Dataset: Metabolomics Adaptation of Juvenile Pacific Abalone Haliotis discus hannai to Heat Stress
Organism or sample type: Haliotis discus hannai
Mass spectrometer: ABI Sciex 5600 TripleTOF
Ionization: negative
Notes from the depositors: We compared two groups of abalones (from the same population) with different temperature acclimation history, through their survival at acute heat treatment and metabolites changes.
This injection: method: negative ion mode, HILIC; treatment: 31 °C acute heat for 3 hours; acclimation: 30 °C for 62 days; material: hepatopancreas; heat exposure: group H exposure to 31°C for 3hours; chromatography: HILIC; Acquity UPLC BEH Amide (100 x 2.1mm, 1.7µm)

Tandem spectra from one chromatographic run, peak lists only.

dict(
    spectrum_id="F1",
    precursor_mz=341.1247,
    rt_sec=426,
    peaks=[(59.018, 33), (60.017, 29), (61.972, 29), (73.032, 33), (75.007, 67), (87.009, 33), (89.025, 100), (96.958, 67), (101.020, 33), (102.027, 33), (119.032, 33), (130.085, 67), (159.067, 33), (161.012, 33), (177.036, 33), (187.095, 33), (193.031, 33), (195.021, 33), (199.105, 67), (225.091, 33), (243.097, 33), (261.117, 67)]
)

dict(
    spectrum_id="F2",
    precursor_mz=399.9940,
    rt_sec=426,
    peaks=[(72.997, 4), (74.028, 4), (78.960, 20), (95.979, 4), (96.967, 5), (100.936, 4), (107.060, 4), (113.023, 5), (117.070, 4), (119.035, 4), (122.975, 4), (145.098, 4), (152.079, 4), (157.001, 5), (178.887, 100), (180.898, 15), (196.896, 10), (248.092, 5), (254.118, 5), (283.987, 10), (300.049, 5), (332.103, 10)]
)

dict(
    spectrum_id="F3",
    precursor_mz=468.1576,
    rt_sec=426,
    peaks=[(41.016, 43), (71.014, 43), (78.964, 43), (82.030, 43), (89.021, 43), (96.958, 100), (109.038, 43), (111.006, 43), (113.024, 50), (114.059, 43), (115.003, 43), (116.070, 50), (119.035, 43), (121.033, 100), (139.046, 100), (230.094, 50), (253.053, 50), (274.093, 50), (295.140, 50), (300.044, 50), (318.092, 50), (356.215, 50)]
)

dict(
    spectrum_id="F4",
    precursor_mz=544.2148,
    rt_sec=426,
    peaks=[(59.013, 33), (61.987, 33), (72.993, 33), (87.010, 33), (89.028, 33), (99.998, 29), (101.028, 33), (113.026, 29), (119.035, 67), (124.014, 29), (127.076, 29), (161.044, 33), (172.993, 33), (179.067, 100), (192.032, 33), (300.042, 100), (358.045, 29), (360.034, 29), (363.978, 29), (364.176, 29), (365.983, 29), (526.168, 100)]
)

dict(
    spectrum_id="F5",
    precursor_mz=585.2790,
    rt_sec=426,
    peaks=[(78.958, 8), (80.918, 15), (87.012, 7), (96.959, 7), (113.023, 7), (116.924, 7), (163.062, 8), (170.041, 15), (175.023, 8), (219.054, 15), (282.032, 8), (300.066, 15), (323.016, 8), (351.040, 8), (352.160, 100), (365.094, 8), (378.184, 23), (380.003, 8), (396.198, 8), (542.134, 8), (563.231, 8), (567.109, 8)]
)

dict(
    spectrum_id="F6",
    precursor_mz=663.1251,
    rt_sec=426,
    peaks=[(101.026, 17), (145.013, 34), (158.998, 17), (161.046, 43), (179.058, 100), (193.037, 17), (221.078, 17), (250.942, 17), (251.076, 17), (272.954, 17), (281.086, 26), (300.046, 17), (311.167, 17), (323.026, 98), (339.054, 43), (341.114, 26), (383.111, 17), (408.016, 17), (487.188, 17), (503.164, 17), (540.055, 59), (566.982, 17)]
)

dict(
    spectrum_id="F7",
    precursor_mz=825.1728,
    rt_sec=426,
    peaks=[(300.056, 11), (323.039, 4), (341.112, 4), (421.060, 8), (437.293, 4), (501.032, 4), (524.210, 15), (551.008, 4), (645.218, 3), (646.182, 3), (649.233, 3), (653.210, 3), (655.215, 3), (663.243, 4), (675.018, 3), (694.289, 3), (705.173, 3), (706.189, 3), (708.214, 3), (713.373, 3), (744.924, 4), (745.166, 100)]
)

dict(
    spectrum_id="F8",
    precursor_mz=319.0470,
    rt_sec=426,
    peaks=[(45.000, 15), (45.999, 15), (59.018, 15), (61.988, 36), (73.033, 18), (74.009, 18), (78.917, 15), (83.019, 15), (85.035, 18), (87.009, 100), (99.007, 18), (115.002, 36), (129.048, 18), (139.058, 18), (154.046, 18), (156.058, 18), (157.015, 18), (161.011, 18), (175.021, 18), (200.050, 36), (241.014, 18), (301.036, 18)]
)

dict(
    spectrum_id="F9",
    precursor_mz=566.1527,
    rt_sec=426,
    peaks=[(128.038, 3), (143.043, 6), (179.043, 5), (183.072, 3), (197.062, 5), (227.065, 8), (228.093, 3), (254.082, 6), (261.051, 14), (272.093, 24), (286.044, 5), (288.063, 5), (300.054, 3), (304.055, 63), (306.072, 100), (323.031, 5), (324.040, 8), (338.051, 8), (526.129, 3)]
)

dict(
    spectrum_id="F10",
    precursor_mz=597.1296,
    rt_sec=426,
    peaks=[(96.962, 7), (113.023, 7), (131.032, 4), (175.025, 7), (217.037, 4), (226.018, 4), (245.042, 4), (254.069, 4), (254.974, 4), (261.051, 4), (272.096, 4), (300.042, 4), (304.059, 7), (306.079, 11), (323.029, 4), (324.017, 7), (337.057, 4), (338.046, 4), (417.030, 100), (499.128, 7), (517.126, 7), (566.136, 15)]
)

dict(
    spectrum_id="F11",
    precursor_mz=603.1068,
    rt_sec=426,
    peaks=[(78.954, 5), (113.033, 4), (158.922, 25), (173.010, 5), (175.025, 5), (176.939, 10), (181.032, 4), (197.017, 4), (200.936, 5), (280.943, 4), (282.039, 20), (300.056, 10), (301.038, 5), (302.051, 15), (351.062, 10), (361.996, 15), (380.012, 100), (381.978, 20), (400.003, 5), (417.036, 10), (540.401, 5), (597.090, 42)]
)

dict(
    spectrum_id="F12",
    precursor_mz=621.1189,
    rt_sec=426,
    peaks=[(158.924, 8), (175.955, 2), (176.941, 2), (282.032, 5), (300.047, 2), (362.010, 5), (380.012, 100), (399.983, 4), (603.066, 14), (603.193, 2), (604.057, 39)]
)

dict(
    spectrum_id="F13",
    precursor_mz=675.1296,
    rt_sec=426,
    peaks=[(96.969, 3), (131.035, 3), (175.028, 27), (193.033, 4), (323.026, 100), (324.027, 4), (351.049, 47), (380.012, 6), (604.057, 3), (621.075, 3)]
)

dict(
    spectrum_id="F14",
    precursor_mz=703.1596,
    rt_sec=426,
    peaks=[(87.010, 3), (131.030, 3), (175.025, 47), (193.035, 2), (323.024, 5), (351.054, 100)]
)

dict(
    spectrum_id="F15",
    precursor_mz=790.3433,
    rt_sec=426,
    peaks=[(131.037, 8), (157.011, 8), (175.023, 28), (176.971, 8), (193.037, 8), (226.999, 8), (235.066, 8), (245.042, 8), (291.052, 9), (300.054, 18), (341.730, 8), (350.075, 8), (351.054, 100), (354.371, 8), (354.694, 8), (356.196, 8), (373.034, 8), (409.099, 8), (489.163, 9), (517.583, 9), (703.175, 9), (754.293, 9)]
)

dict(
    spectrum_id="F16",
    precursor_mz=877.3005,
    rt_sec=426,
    peaks=[(220.089, 29), (300.051, 67), (351.056, 33), (373.017, 33), (478.007, 29), (485.784, 29), (488.262, 29), (491.201, 29), (502.140, 29), (525.214, 33), (642.159, 33), (701.350, 29), (719.049, 29), (741.079, 29), (748.200, 29), (756.159, 29), (757.129, 29), (759.168, 29), (790.318, 100), (833.249, 33), (859.244, 67), (874.549, 33)]
)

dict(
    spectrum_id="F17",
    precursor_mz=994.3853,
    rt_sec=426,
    peaks=[(110.024, 43), (173.008, 43), (175.021, 43), (180.983, 43), (227.001, 43), (300.044, 100), (302.053, 43), (305.254, 43), (323.026, 43), (325.037, 43), (351.038, 50), (373.053, 50), (509.057, 43), (513.210, 43), (520.818, 43), (581.063, 43), (612.134, 43), (693.330, 50), (877.282, 100), (914.356, 50), (976.374, 50), (985.396, 50)]
)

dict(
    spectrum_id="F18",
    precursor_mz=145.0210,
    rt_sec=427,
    peaks=[(56.999, 100), (59.014, 21), (60.995, 75), (71.052, 21)]
)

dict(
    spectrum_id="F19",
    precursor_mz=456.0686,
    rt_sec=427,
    peaks=[(79.955, 4), (115.002, 2), (136.007, 10), (138.022, 5), (157.013, 2), (182.011, 100), (192.034, 4), (206.011, 2), (217.035, 4), (218.011, 3), (238.002, 4), (273.021, 5), (291.036, 6), (300.042, 3), (340.028, 13), (438.037, 3)]
)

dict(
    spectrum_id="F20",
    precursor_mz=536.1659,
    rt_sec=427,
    peaks=[(106.983, 20), (133.013, 20), (152.996, 60), (157.018, 20), (182.015, 100), (273.031, 20), (300.034, 20), (334.991, 20), (337.065, 17), (338.061, 17), (338.971, 20), (340.033, 20), (347.128, 17), (347.988, 17), (353.050, 17), (378.023, 40), (382.127, 20), (413.142, 20), (438.031, 40), (444.093, 40), (456.039, 60), (534.485, 20)]
)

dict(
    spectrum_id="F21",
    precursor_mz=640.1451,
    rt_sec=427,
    peaks=[(101.028, 9), (145.016, 36), (175.028, 9), (193.035, 36), (265.049, 9), (300.044, 100), (301.053, 18), (321.024, 9), (339.052, 27), (351.062, 18), (368.132, 8), (373.034, 18), (380.009, 18), (460.051, 9), (536.153, 18), (578.052, 9), (578.234, 9), (596.249, 9), (604.053, 9), (622.084, 9), (622.227, 9), (623.030, 18)]
)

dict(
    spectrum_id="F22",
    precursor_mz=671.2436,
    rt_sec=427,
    peaks=[(175.030, 60), (300.054, 100), (319.025, 80), (320.030, 20), (321.021, 20), (323.024, 40), (351.062, 40), (353.076, 20), (454.129, 17), (466.175, 17), (468.119, 17), (478.332, 17), (491.017, 17), (495.045, 17), (496.134, 17), (510.974, 17), (582.154, 20), (591.266, 40), (612.128, 20), (635.283, 40), (640.177, 20), (653.289, 40)]
)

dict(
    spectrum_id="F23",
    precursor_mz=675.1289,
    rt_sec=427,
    peaks=[(78.958, 2), (118.051, 4), (131.037, 2), (157.011, 2), (171.008, 2), (175.021, 34), (193.039, 5), (280.013, 2), (291.036, 3), (323.021, 100), (351.054, 79), (352.066, 2), (657.228, 2), (671.197, 3)]
)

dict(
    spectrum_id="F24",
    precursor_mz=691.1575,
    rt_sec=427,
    peaks=[(78.963, 7), (83.012, 6), (85.033, 6), (96.971, 13), (101.023, 20), (103.003, 6), (113.024, 7), (145.013, 46), (146.037, 7), (175.021, 39), (176.026, 7), (193.035, 27), (291.033, 7), (323.026, 43), (339.054, 43), (339.207, 13), (351.056, 100), (352.045, 7), (529.160, 7), (631.280, 7), (673.088, 7), (675.222, 13)]
)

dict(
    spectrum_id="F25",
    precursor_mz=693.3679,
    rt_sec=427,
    peaks=[(87.012, 23), (145.099, 8), (175.025, 15), (176.017, 8), (193.033, 8), (259.136, 67), (268.105, 8), (285.151, 15), (303.161, 100), (329.180, 15), (339.054, 8), (339.207, 8), (341.068, 8), (351.049, 23), (352.071, 8), (373.042, 15), (373.183, 8), (389.167, 23), (573.153, 8), (615.191, 8), (649.168, 8), (649.347, 23)]
)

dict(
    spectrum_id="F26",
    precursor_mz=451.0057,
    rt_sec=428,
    peaks=[(59.011, 33), (79.958, 33), (87.010, 67), (96.963, 67), (98.959, 33), (100.932, 33), (103.038, 33), (111.013, 33), (113.026, 33), (115.005, 33), (115.928, 33), (116.924, 67), (126.945, 33), (142.946, 67), (158.013, 33), (158.931, 67), (170.940, 67), (182.934, 67), (198.935, 67), (294.954, 100), (328.969, 67), (370.963, 67)]
)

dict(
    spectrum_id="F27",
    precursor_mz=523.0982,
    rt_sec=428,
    peaks=[(72.990, 4), (85.027, 4), (87.008, 9), (103.039, 4), (113.032, 4), (131.035, 9), (157.009, 7), (175.023, 100), (193.037, 23), (291.033, 7), (351.054, 57)]
)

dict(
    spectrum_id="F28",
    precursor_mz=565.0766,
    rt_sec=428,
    peaks=[(78.959, 8), (87.007, 8), (96.967, 12), (112.959, 8), (131.035, 4), (158.928, 4), (161.045, 8), (162.045, 8), (163.046, 8), (166.980, 12), (175.034, 17), (179.050, 4), (193.027, 4), (211.003, 4), (212.982, 4), (241.014, 17), (320.986, 8), (323.026, 100), (351.051, 21), (383.108, 8), (384.995, 12), (402.977, 8)]
)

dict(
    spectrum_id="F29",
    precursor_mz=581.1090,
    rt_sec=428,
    peaks=[(78.958, 2), (85.027, 2), (87.013, 5), (96.971, 5), (101.026, 2), (113.026, 5), (115.002, 5), (124.039, 2), (131.035, 7), (157.016, 2), (175.023, 76), (179.048, 2), (193.037, 7), (227.107, 5), (229.013, 17), (291.036, 5), (304.055, 5), (323.021, 7), (351.054, 100), (405.070, 14), (501.152, 5), (565.033, 7)]
)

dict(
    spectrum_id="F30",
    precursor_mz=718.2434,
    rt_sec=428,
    peaks=[(73.031, 3), (78.967, 3), (87.009, 5), (131.034, 3), (157.008, 5), (173.004, 3), (175.019, 17), (193.035, 3), (199.002, 3), (263.037, 3), (265.143, 3), (266.157, 3), (282.042, 3), (291.055, 3), (299.130, 3), (300.049, 100), (321.026, 3), (351.054, 59), (366.061, 5), (538.140, 17), (558.173, 8), (700.201, 5)]
)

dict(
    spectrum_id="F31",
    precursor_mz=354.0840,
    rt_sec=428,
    peaks=[(72.991, 20), (74.994, 20), (85.029, 40), (86.030, 20), (87.007, 100), (88.012, 40), (89.026, 40), (98.993, 20), (101.026, 60), (104.041, 20), (112.982, 40), (115.002, 60), (117.001, 20), (124.006, 20), (132.031, 20), (159.025, 40), (161.011, 20), (162.041, 20), (175.019, 20), (177.025, 40), (184.028, 20), (235.043, 40)]
)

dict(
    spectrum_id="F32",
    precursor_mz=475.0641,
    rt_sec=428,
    peaks=[(60.054, 2), (61.984, 3), (64.977, 2), (73.031, 2), (74.997, 2), (79.958, 6), (85.029, 2), (87.008, 3), (94.979, 6), (114.997, 3), (122.975, 100), (157.013, 3), (175.027, 6), (235.041, 6), (291.040, 3), (299.125, 3), (300.042, 3), (328.113, 3), (345.095, 3), (346.116, 3), (351.057, 3), (412.271, 3)]
)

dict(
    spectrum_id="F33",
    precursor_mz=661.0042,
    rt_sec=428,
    peaks=[(87.009, 7), (113.021, 7), (131.034, 4), (157.011, 4), (161.041, 4), (175.027, 23), (193.037, 4), (291.038, 4), (298.073, 7), (299.088, 4), (300.049, 100), (344.956, 7), (351.054, 80), (406.964, 7), (502.981, 14), (514.156, 7), (546.984, 14), (562.941, 7), (564.970, 43), (606.941, 7), (624.968, 7), (643.071, 7)]
)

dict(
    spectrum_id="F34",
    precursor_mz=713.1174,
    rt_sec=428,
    peaks=[(129.018, 4), (175.023, 2), (300.059, 2), (301.053, 2), (306.062, 2), (351.064, 9), (359.035, 2), (360.029, 2), (361.048, 4), (373.042, 4), (377.062, 2), (393.966, 2), (553.082, 4), (579.083, 2), (595.086, 4), (597.104, 4), (651.075, 2), (653.016, 2), (659.045, 2), (669.269, 2), (677.061, 11), (711.105, 100)]
)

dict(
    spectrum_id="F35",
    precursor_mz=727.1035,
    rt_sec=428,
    peaks=[(87.008, 33), (175.027, 33), (270.984, 33), (341.107, 29), (351.051, 33), (352.055, 67), (353.063, 67), (360.055, 29), (364.093, 29), (373.042, 33), (374.047, 33), (375.040, 100), (393.005, 33), (435.028, 33), (524.162, 29), (582.113, 29), (583.131, 29), (611.036, 33), (667.068, 33), (709.049, 33), (713.130, 100), (713.261, 33)]
)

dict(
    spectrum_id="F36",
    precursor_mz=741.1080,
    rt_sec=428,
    peaks=[(78.962, 21), (175.030, 25), (331.807, 21), (346.056, 21), (347.042, 21), (351.046, 100), (353.053, 25), (373.028, 25), (389.003, 25), (444.985, 25), (463.016, 25), (510.552, 21), (511.098, 21), (534.947, 21), (566.986, 25), (607.048, 25), (681.060, 50), (697.288, 25), (704.924, 25), (705.039, 25), (726.795, 25), (727.052, 50)]
)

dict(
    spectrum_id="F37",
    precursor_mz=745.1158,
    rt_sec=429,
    peaks=[(84.014, 12), (175.038, 14), (291.033, 12), (298.071, 12), (300.044, 14), (321.074, 12), (323.024, 12), (333.052, 12), (351.059, 43), (361.168, 12), (362.989, 12), (393.027, 14), (525.053, 14), (584.194, 12), (585.081, 12), (587.050, 12), (685.041, 14), (727.068, 100), (728.319, 14), (740.983, 14), (741.121, 14), (741.266, 14)]
)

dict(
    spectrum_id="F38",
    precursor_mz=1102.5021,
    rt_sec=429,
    peaks=[(154.055, 29), (175.028, 29), (225.009, 29), (292.039, 29), (351.064, 29), (373.039, 29), (393.005, 29), (425.125, 29), (448.541, 29), (603.480, 29), (691.027, 29), (727.086, 67), (745.147, 100), (745.389, 29), (747.105, 29), (750.066, 33), (750.262, 29), (751.063, 29), (754.008, 29), (801.264, 29), (804.342, 29), (810.331, 29)]
)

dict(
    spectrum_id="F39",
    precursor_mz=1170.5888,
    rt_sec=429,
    peaks=[(84.901, 17), (351.070, 17), (352.068, 17), (428.141, 17), (658.977, 17), (666.233, 17), (802.195, 17), (818.115, 17), (818.356, 17), (819.076, 17), (896.298, 17), (986.266, 17), (995.259, 17), (1070.168, 17), (1099.028, 20), (1102.474, 100), (1103.066, 17), (1103.486, 17), (1103.715, 17), (1109.470, 17), (1135.004, 17), (1141.068, 17)]
)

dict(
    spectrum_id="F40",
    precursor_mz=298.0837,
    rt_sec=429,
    peaks=[(78.958, 100), (82.029, 3), (96.972, 43), (124.004, 4), (153.066, 3), (154.062, 3), (182.021, 3), (198.046, 3), (200.046, 3), (209.011, 4), (216.973, 3), (218.021, 3), (220.147, 3), (228.048, 3), (252.023, 3), (280.058, 4)]
)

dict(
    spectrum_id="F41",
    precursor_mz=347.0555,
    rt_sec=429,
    peaks=[(59.014, 4), (61.984, 3), (62.964, 3), (71.014, 3), (73.029, 11), (78.959, 100), (80.062, 3), (85.028, 7), (86.025, 3), (88.987, 7), (92.025, 3), (96.972, 39), (101.016, 3), (109.029, 3), (111.043, 3), (124.012, 4), (135.031, 7), (138.983, 4), (150.986, 7), (192.986, 11), (203.109, 4), (211.005, 7)]
)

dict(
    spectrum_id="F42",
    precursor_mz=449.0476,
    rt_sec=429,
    peaks=[(87.005, 16), (96.960, 100), (114.999, 10), (157.008, 5), (175.019, 16), (182.996, 5), (193.041, 5), (196.979, 5), (198.955, 5), (212.957, 5), (226.959, 10), (252.977, 5), (262.941, 5), (266.990, 5), (268.959, 10), (273.019, 10), (280.960, 10), (300.035, 5), (310.977, 5), (328.984, 26), (351.059, 5), (386.239, 10)]
)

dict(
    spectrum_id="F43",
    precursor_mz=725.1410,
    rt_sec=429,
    peaks=[(87.012, 4), (129.019, 4), (175.025, 18), (193.035, 4), (197.003, 4), (223.021, 4), (252.993, 4), (271.003, 11), (285.026, 4), (313.020, 11), (323.021, 7), (349.009, 4), (349.967, 4), (351.054, 61), (355.020, 4), (371.077, 4), (373.037, 100), (447.033, 4), (489.039, 4), (504.180, 4), (591.000, 4), (665.055, 11)]
)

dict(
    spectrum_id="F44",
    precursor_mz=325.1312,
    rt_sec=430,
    peaks=[(59.016, 6), (69.004, 6), (78.958, 100), (89.024, 6), (96.967, 22), (98.975, 6), (103.043, 6), (111.013, 7), (113.036, 7), (133.007, 7), (183.012, 7), (213.006, 15), (223.164, 7), (223.763, 7), (223.982, 7), (224.091, 7), (225.921, 7), (226.113, 7), (227.874, 15), (245.150, 7), (246.938, 7), (306.906, 37)]
)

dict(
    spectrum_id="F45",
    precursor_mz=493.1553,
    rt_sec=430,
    peaks=[(59.014, 33), (61.994, 29), (72.991, 33), (86.025, 33), (87.013, 33), (140.995, 33), (159.080, 100), (166.050, 33), (169.062, 67), (172.993, 33), (184.074, 33), (219.004, 33), (229.075, 33), (232.011, 33), (243.106, 67), (255.105, 33), (273.105, 33), (295.123, 33), (313.020, 33), (317.088, 67), (335.107, 67), (411.123, 33)]
)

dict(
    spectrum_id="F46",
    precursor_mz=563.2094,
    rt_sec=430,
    peaks=[(83.016, 6), (89.026, 13), (97.030, 6), (99.044, 6), (101.023, 20), (113.024, 6), (143.033, 16), (161.046, 100), (179.058, 27), (221.070, 13), (246.929, 6), (263.076, 16), (272.087, 6), (281.096, 16), (306.067, 6), (341.107, 9), (383.111, 16), (404.965, 6), (425.131, 13), (502.969, 6), (519.193, 6), (563.205, 6)]
)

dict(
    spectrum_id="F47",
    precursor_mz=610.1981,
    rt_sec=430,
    peaks=[(61.992, 33), (124.004, 33), (161.048, 67), (166.017, 67), (179.054, 33), (193.021, 29), (196.026, 29), (234.047, 33), (258.013, 33), (268.045, 33), (272.073, 33), (300.049, 33), (304.062, 33), (309.185, 29), (326.049, 33), (351.023, 29), (352.055, 29), (356.189, 29), (377.152, 67), (383.122, 100), (416.090, 33), (447.143, 33)]
)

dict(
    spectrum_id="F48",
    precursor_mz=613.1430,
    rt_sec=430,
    peaks=[(75.007, 11), (166.013, 13), (214.056, 11), (225.062, 13), (244.074, 11), (255.096, 11), (261.013, 11), (262.033, 11), (300.054, 100), (312.053, 13), (323.029, 13), (401.109, 11), (432.955, 13), (436.956, 13), (446.947, 11), (449.098, 11), (452.182, 11), (455.295, 13), (492.953, 13), (569.177, 13), (573.157, 13), (610.148, 38)]
)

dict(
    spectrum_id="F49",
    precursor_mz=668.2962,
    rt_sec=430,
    peaks=[(115.005, 60), (122.977, 60), (129.023, 20), (175.023, 40), (190.075, 40), (218.084, 80), (234.059, 60), (284.077, 20), (297.145, 20), (300.052, 80), (332.063, 20), (349.035, 40), (350.081, 40), (433.113, 20), (449.184, 60), (451.110, 100), (464.951, 17), (465.181, 17), (466.977, 17), (613.092, 20), (650.089, 20), (650.201, 20)]
)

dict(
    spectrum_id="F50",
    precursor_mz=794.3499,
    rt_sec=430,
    peaks=[(88.040, 29), (241.081, 33), (291.072, 29), (292.123, 29), (300.064, 29), (302.056, 29), (311.168, 29), (351.067, 33), (404.137, 100), (442.041, 33), (487.216, 33), (512.850, 29), (542.995, 29), (547.218, 29), (565.515, 29), (567.214, 29), (569.110, 29), (585.176, 29), (611.283, 29), (621.282, 29), (668.197, 33), (750.401, 33)]
)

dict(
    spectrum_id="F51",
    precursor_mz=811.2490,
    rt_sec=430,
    peaks=[(72.994, 29), (174.032, 29), (193.027, 29), (250.980, 29), (283.032, 29), (287.141, 29), (298.035, 29), (300.044, 67), (306.983, 29), (324.111, 29), (333.026, 33), (458.052, 33), (459.039, 33), (645.204, 100), (688.234, 33), (691.194, 33), (731.250, 67), (751.152, 33), (768.194, 67), (793.316, 33), (794.278, 33), (808.684, 33)]
)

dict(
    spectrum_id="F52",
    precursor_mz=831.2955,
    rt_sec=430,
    peaks=[(175.025, 20), (286.075, 20), (377.878, 17), (378.034, 17), (378.376, 17), (379.196, 17), (427.115, 17), (462.820, 17), (479.031, 20), (481.159, 40), (483.038, 20), (627.258, 17), (645.204, 20), (649.746, 17), (672.994, 17), (673.169, 17), (711.109, 20), (731.284, 20), (751.267, 20), (801.825, 20), (811.204, 100), (811.324, 40)]
)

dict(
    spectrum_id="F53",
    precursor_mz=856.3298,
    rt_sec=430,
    peaks=[(109.043, 21), (175.021, 50), (176.026, 50), (199.006, 21), (271.086, 21), (298.122, 21), (311.136, 25), (351.067, 100), (352.061, 75), (357.150, 21), (359.133, 21), (373.026, 21), (495.177, 50), (496.188, 50), (736.168, 25), (776.305, 50), (778.013, 25), (828.733, 50), (831.227, 50), (831.389, 25), (838.299, 25), (847.328, 25)]
)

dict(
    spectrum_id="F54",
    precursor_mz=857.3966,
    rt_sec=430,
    peaks=[(175.019, 50), (190.071, 43), (225.072, 50), (250.046, 43), (300.057, 43), (303.046, 43), (311.160, 100), (312.068, 100), (323.016, 43), (351.065, 100), (352.071, 100), (353.082, 100), (437.123, 43), (439.904, 43), (462.119, 43), (489.123, 43), (497.184, 50), (677.087, 50), (752.308, 50), (813.299, 50), (821.100, 50), (839.341, 50)]
)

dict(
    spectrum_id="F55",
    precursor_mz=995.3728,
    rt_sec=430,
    peaks=[(134.854, 29), (157.017, 29), (175.029, 29), (186.156, 29), (311.188, 29), (351.049, 33), (481.257, 29), (487.148, 29), (572.413, 29), (580.159, 29), (597.203, 29), (606.242, 29), (643.057, 33), (648.088, 29), (675.070, 29), (682.241, 29), (688.216, 29), (745.063, 29), (839.305, 33), (857.269, 100), (857.466, 33), (992.211, 67)]
)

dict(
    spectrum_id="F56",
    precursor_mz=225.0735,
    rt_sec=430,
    peaks=[(42.002, 67), (56.050, 29), (59.016, 67), (61.990, 33), (68.048, 33), (75.008, 67), (78.961, 33), (81.036, 33), (83.049, 100), (96.019, 67), (96.963, 33), (98.009, 29), (112.045, 29), (119.013, 29), (125.074, 29), (127.089, 29), (128.075, 29), (137.011, 29), (138.009, 29), (140.036, 67), (143.025, 29), (149.007, 33)]
)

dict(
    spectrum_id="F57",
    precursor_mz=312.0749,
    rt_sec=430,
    peaks=[(41.998, 53), (68.054, 6), (83.052, 6), (96.019, 17), (97.035, 6), (98.012, 6), (111.053, 11), (112.045, 17), (122.002, 11), (128.036, 100), (129.024, 6), (138.072, 34), (139.050, 28), (140.032, 22), (146.047, 6), (154.060, 11), (155.045, 11), (165.003, 55), (172.020, 17), (181.074, 69), (182.053, 22), (225.064, 22)]
)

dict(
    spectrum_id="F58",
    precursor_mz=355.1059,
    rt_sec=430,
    peaks=[(59.014, 100), (61.990, 50), (73.029, 50), (78.959, 100), (79.959, 43), (83.014, 43), (85.037, 50), (87.037, 50), (89.022, 50), (90.990, 43), (95.980, 43), (97.031, 43), (99.008, 43), (101.026, 100), (105.050, 43), (113.024, 100), (114.998, 50), (116.006, 43), (130.086, 50), (131.042, 50), (143.042, 50), (157.013, 100)]
)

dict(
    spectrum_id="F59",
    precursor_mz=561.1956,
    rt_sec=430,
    peaks=[(59.015, 33), (85.029, 67), (87.007, 33), (89.024, 67), (113.021, 33), (115.001, 33), (119.030, 33), (149.040, 33), (157.010, 33), (161.046, 67), (189.034, 33), (193.031, 33), (209.011, 33), (231.063, 33), (259.021, 33), (300.052, 33), (305.112, 33), (318.060, 33), (333.080, 33), (381.098, 33), (441.119, 100), (498.337, 67)]
)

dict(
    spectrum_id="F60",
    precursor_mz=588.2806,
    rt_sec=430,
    peaks=[(61.987, 25), (89.025, 21), (96.965, 21), (103.001, 21), (110.022, 21), (113.023, 21), (115.001, 50), (118.981, 21), (119.910, 21), (171.038, 25), (326.042, 50), (328.060, 75), (381.100, 25), (437.194, 25), (438.187, 25), (455.232, 25), (473.241, 25), (525.376, 50), (544.237, 25), (553.194, 25), (561.152, 100), (570.260, 50)]
)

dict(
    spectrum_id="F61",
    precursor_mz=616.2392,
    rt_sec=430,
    peaks=[(61.992, 43), (175.021, 50), (189.039, 100), (196.057, 43), (231.046, 43), (241.112, 43), (259.009, 50), (274.140, 43), (282.028, 50), (294.079, 43), (300.032, 43), (313.003, 43), (314.995, 43), (323.021, 43), (326.026, 50), (438.184, 43), (511.162, 50), (528.182, 50), (553.386, 100), (570.197, 50), (588.250, 50), (598.183, 50)]
)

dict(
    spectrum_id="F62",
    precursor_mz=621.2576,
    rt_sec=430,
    peaks=[(116.938, 25), (190.071, 100), (285.071, 50), (300.049, 50), (380.009, 75), (402.162, 21), (414.103, 21), (427.086, 21), (436.183, 21), (440.143, 21), (457.262, 21), (459.121, 21), (461.753, 21), (505.184, 25), (506.198, 75), (529.148, 25), (561.182, 25), (577.242, 25), (603.177, 25), (604.040, 75), (616.196, 25), (619.304, 25)]
)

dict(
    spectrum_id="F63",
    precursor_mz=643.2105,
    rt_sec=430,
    peaks=[(61.987, 21), (78.966, 25), (138.973, 25), (142.053, 25), (277.058, 50), (288.114, 21), (296.090, 21), (300.044, 100), (301.058, 75), (330.073, 50), (401.973, 25), (467.016, 21), (468.302, 25), (470.076, 21), (471.156, 21), (481.205, 25), (484.945, 21), (545.139, 25), (563.225, 75), (599.111, 25), (621.208, 75), (625.201, 25)]
)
